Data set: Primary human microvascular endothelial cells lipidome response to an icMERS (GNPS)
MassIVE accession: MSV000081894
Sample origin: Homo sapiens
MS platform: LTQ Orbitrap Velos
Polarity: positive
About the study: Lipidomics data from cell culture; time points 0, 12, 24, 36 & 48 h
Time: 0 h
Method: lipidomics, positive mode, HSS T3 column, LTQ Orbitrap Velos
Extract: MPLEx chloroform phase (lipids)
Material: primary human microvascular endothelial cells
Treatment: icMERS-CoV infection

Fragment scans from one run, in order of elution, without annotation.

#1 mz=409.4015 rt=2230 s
strong (>30%): 391.3580
medium (5-30%): 97.0764 109.1130 111.1405 123.1216 125.1459 137.1262 151.0957 179.1954 193.2200 207.2333 373.3898
weak (<5%): 139.0926 153.1572 163.1731 167.1914 191.1361 205.1998 223.1686 225.1983 233.2726 235.1718 249.2582 251.3181 275.3109 279.1397 307.3260 321.3867 335.2991 349.4013 352.6785 353.3026 363.4072 367.4232 392.3858

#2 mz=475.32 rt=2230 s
strong (>30%): 362.1945 363.1973 419.2597
medium (5-30%): 306.1323 307.1341 361.1912 418.2572 475.3268
weak (<5%): 109.1006 111.1158 123.1162 137.1322 148.9895 151.1471 305.1279

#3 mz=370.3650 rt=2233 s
strong (>30%): 324.3248 352.3561
medium (5-30%): 310.3456 314.3404 325.3282 340.3568
weak (<5%): 95.0847 106.0856 284.3304 296.2940 310.3119 314.1860 328.3557 342.2970

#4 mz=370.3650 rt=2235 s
strong (>30%): 352.4039
medium (5-30%): 314.3879 353.3089
weak (<5%): 296.3658 310.3737 334.3948 335.3532 342.3547

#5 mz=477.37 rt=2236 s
strong (>30%): 459.5099
medium (5-30%): 109.0505 151.0949 420.3922 421.3463 441.5046 460.3974
weak (<5%): 102.1342 123.1650 168.0007 191.2083 193.2020 207.2300 225.1933 251.2774 275.3383 293.3523 307.3348 319.3743 335.3210 347.3404 349.4195 353.4073 403.3297 415.5095 417.4008 419.4214 431.3630 432.3965 433.4548 445.2665

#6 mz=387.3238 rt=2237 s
strong (>30%): 201.1316 370.4344
medium (5-30%): 173.1768 202.1410 219.1613 369.4031
weak (<5%): 149.1626 243.2535 261.1506 313.2693 342.2060 352.3528

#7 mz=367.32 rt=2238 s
strong (>30%): 331.3386 349.3786
medium (5-30%): 123.0881 125.1122 137.1519 149.1676 151.1482 163.1386 191.1562 205.1564 233.2229 255.2617 269.2737 283.2596 291.3285 297.2101 309.3773 311.2822 321.3556 350.3297
weak (<5%): 97.1093 167.1685 177.1001 193.1369 207.1974 209.1680 225.2482 241.2704 247.2960 265.2664 293.3330 307.3054 322.3468 323.3425 325.3257 339.3585

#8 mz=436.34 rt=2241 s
strong (>30%): 391.2915 419.3327
medium (5-30%): 324.2256 418.4322
weak (<5%): 109.1316 151.1338 325.2485 376.3921 400.4259 401.3138 417.7776

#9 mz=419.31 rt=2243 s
strong (>30%): 149.0227
medium (5-30%): 362.1945 363.1972
weak (<5%): 123.1163 149.0600 167.0333 307.1341

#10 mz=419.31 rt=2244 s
strong (>30%): 127.1011 275.0713 293.1559
medium (5-30%): 71.1035 85.0891 113.0831 141.1152 149.0065 261.0654 279.2415 289.0686 307.1392 362.1963 363.2831 401.4330
weak (<5%): 167.0350 402.2303

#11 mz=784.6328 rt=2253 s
strong (>30%): 184.0726 207.9972 361.1905 417.2535
medium (5-30%): 120.9656 473.3138 577.5162 599.4937
weak (<5%): 125.0002 173.1048 191.8460 333.3253 366.1487 371.1843 391.6832 413.0749 522.8175 552.9930 587.7082 601.4763 728.4902 736.2740

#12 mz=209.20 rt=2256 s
strong (>30%): 149.0142 167.0231 191.0341
weak (<5%): 100.1152 135.1104 153.1011 192.1180

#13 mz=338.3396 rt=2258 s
strong (>30%): 303.2992 321.3198
medium (5-30%): 338.3356
weak (<5%): 111.1171 149.1163 163.1699 170.1687 177.1882 184.1501 198.1695 212.1602 226.1609 240.2407 268.2526 282.2906

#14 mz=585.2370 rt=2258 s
strong (>30%): 568.1685
medium (5-30%): 211.2035 339.9876
weak (<5%): 475.3436 529.2932 566.8544

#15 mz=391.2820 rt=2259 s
strong (>30%): 149.0103 279.0520
medium (5-30%): 113.0996 167.0272 261.2406 373.3524
weak (<5%): 279.7068

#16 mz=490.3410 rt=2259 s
strong (>30%): 377.1864 378.1892
medium (5-30%): 321.1231 322.1259 336.3593 433.2448 434.2530
weak (<5%): 94.8668 123.1167 175.7860 286.1396 293.3566 339.4198 340.1054

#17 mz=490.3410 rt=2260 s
strong (>30%): 434.2474
medium (5-30%): 377.2824 378.2383 433.2843 472.3701 473.3533
weak (<5%): 123.1188 430.4394 431.8133 435.0292 444.4557 445.3016 454.4362 455.2989

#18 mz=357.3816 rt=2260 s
strong (>30%): 156.1742 184.2050 185.2088 212.2362 213.2397 240.2683 241.2707 339.3808
medium (5-30%): 157.1769 173.9343 189.1640 216.2302 253.1091 287.0089 296.2941 301.3282

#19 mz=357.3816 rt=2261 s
strong (>30%): 312.3744 339.3419
medium (5-30%): 125.0724 161.1701 182.9358 209.1406 213.2609 231.2564 245.2467 257.1727 259.1945 265.3273 269.1039 270.0763 283.3354 295.2892 300.2634 301.2717 301.9787 310.3413 315.2162 321.3483 327.3042 340.3629
weak (<5%): 86.0376 97.0662 109.0877 123.1108 135.0333 137.1216 149.1471 177.2179 223.1668 289.0979

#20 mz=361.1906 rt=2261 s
strong (>30%): 249.0665 305.1286 306.1322 361.1910
medium (5-30%): 250.0699
weak (<5%): 175.1106

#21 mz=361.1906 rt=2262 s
strong (>30%): 305.1277 306.1542
medium (5-30%): 175.0296 306.9817 344.4125
weak (<5%): 135.1661 176.1900 345.2617

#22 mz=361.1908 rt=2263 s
strong (>30%): 305.1288 361.1912
medium (5-30%): 249.0666
weak (<5%): 175.1112

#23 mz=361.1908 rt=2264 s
strong (>30%): 305.1301
medium (5-30%): 175.1155
weak (<5%): 249.0688 306.0986 343.3452

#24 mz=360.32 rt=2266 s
strong (>30%): 305.1287 360.3224
medium (5-30%): 249.0667
weak (<5%): 342.3113

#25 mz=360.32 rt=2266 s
strong (>30%): 305.1145
medium (5-30%): 305.7338
weak (<5%): 249.0592

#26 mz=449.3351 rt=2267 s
strong (>30%): 431.3519
medium (5-30%): 123.0893 291.3372 337.1907 389.3769 391.3910 393.3708 413.3788 432.3610
weak (<5%): 99.1173 109.1313 149.1279 163.1476 165.1948 183.1347 197.1867 205.2430 207.2320 225.1577 253.3036 263.1872 267.2884 277.3236 295.2090 307.2735 309.3716 323.3754 333.3187 335.3611 349.3397 365.1872 403.4388 404.7325 414.3015 417.3404 421.4326

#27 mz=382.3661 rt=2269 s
strong (>30%): 323.3293
medium (5-30%): 284.3301 340.3555 354.3715 364.3575
weak (<5%): 95.0849 97.1007 99.0433 100.0749 109.1003 111.1164 114.0908 123.1164 270.3135 298.3070 312.3225 336.3611 352.3560

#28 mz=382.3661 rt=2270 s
strong (>30%): 323.3729 354.4331 364.3875
medium (5-30%): 322.3828 340.3823 365.3854
weak (<5%): 98.1378 271.3414 272.2441 308.3474 327.0809 336.3813 352.6541

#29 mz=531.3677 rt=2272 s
strong (>30%): 475.3866 513.4810
medium (5-30%): 135.1237 165.2135 187.1204 227.2805 255.1059 291.1156 325.2444 403.3837 419.4104 443.2462 457.3848 459.3782 468.3589 471.4240 473.5374 486.4487 492.6027 495.6799 503.5169 514.4343 522.9796
weak (<5%): 235.1328 237.1731 247.0272 313.3423 339.3557 349.6876 377.4067 400.3831 409.4807 414.4091 435.3810 449.3962 485.4551

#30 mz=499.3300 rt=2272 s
strong (>30%): 443.2690
medium (5-30%): 387.2065 499.3310

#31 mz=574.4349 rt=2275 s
strong (>30%): 529.4472 556.5081 557.4746
medium (5-30%): 197.0798 199.1879 227.1585 228.1825 247.1622 251.1598 255.2985 256.1298 283.2826 319.3025 348.4037 391.3868 427.3010 455.4883 456.4637 473.2534 474.3856 487.4330 497.3930 511.6015 513.4310 514.5640 516.4316 517.4788 518.4150 519.2137 532.1874 537.6674 538.6284 539.5507 542.4628 555.6189 565.6403

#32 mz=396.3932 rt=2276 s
strong (>30%): 378.3607
medium (5-30%): 123.1070 130.1199 282.2698 322.3216 324.3976 336.3543 337.3214 350.4008 351.3911 352.3637 354.4295 360.3932 379.3856
weak (<5%): 109.1157 124.0091 125.0668 191.1929 193.2069 197.2207 221.1998 225.1837 253.2346 267.2368 270.2819 275.2558 281.3167 285.3119 294.3354 309.3227 310.3821 315.3586 339.3510 341.1409 361.4218 366.4292

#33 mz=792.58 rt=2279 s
strong (>30%): 227.1831
medium (5-30%): 607.6004 774.7325 775.5726
weak (<5%): 199.1119 255.2083 283.3058 487.3134 605.6152 606.6093

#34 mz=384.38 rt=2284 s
strong (>30%): 323.3292 384.3829
medium (5-30%): 298.3083 366.3708
weak (<5%): 114.0546 146.0804 324.3607 325.3370 338.3760 354.3709

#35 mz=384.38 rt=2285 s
strong (>30%): 323.3608 366.3852
medium (5-30%): 146.0855 298.3512 338.4176 367.4348
weak (<5%): 310.3239 329.2476 337.3979 339.3496

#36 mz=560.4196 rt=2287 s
strong (>30%): 473.3569
medium (5-30%): 406.4098 476.4977 499.3788 502.4155 504.4014 515.4103 517.5059 525.4008 542.5148 543.4539
weak (<5%): 179.2191 189.1658 285.2699 388.4455 417.2920 420.2964 452.4368 474.4243 483.6553 497.4604 500.4606 501.4308 509.5509 526.4834 538.3513 541.7989 552.1014

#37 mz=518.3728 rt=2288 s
strong (>30%): 361.1909 417.2536 473.3153

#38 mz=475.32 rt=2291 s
strong (>30%): 362.1945 363.1973 419.2599
medium (5-30%): 306.1332 307.1344 361.1905 418.2567 475.3239
weak (<5%): 109.0999 305.1270

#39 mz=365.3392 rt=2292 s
strong (>30%): 95.0849 97.1004 109.1006 111.1163 113.0591 123.1163 137.0956 137.1319 151.1110 151.1475 155.1061 165.1631 179.1423 347.3292 365.3387
medium (5-30%): 109.0643 121.1006 123.0799 125.1319 127.0748 135.1163 141.0904 149.1318 165.1266 169.1219 179.1786 183.1371 193.1578 193.1945 197.1526 207.1734 211.1684 221.1892 263.2359 319.3347 329.3188

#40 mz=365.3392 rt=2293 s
strong (>30%): 347.3385
medium (5-30%): 109.1031 123.1207 137.0832 151.1458 165.0960 169.1238 179.1618 183.2365 193.1791 197.1205 207.1565 211.1810 221.2561 225.1513 239.2745 253.2306 263.2982 267.2115 281.2197 291.2812 295.3143 309.2585 319.3453
weak (<5%): 95.0940 113.0610 127.1525 141.1604 155.0811 231.2860 235.2727 249.3069 277.1964 307.3557 348.3075
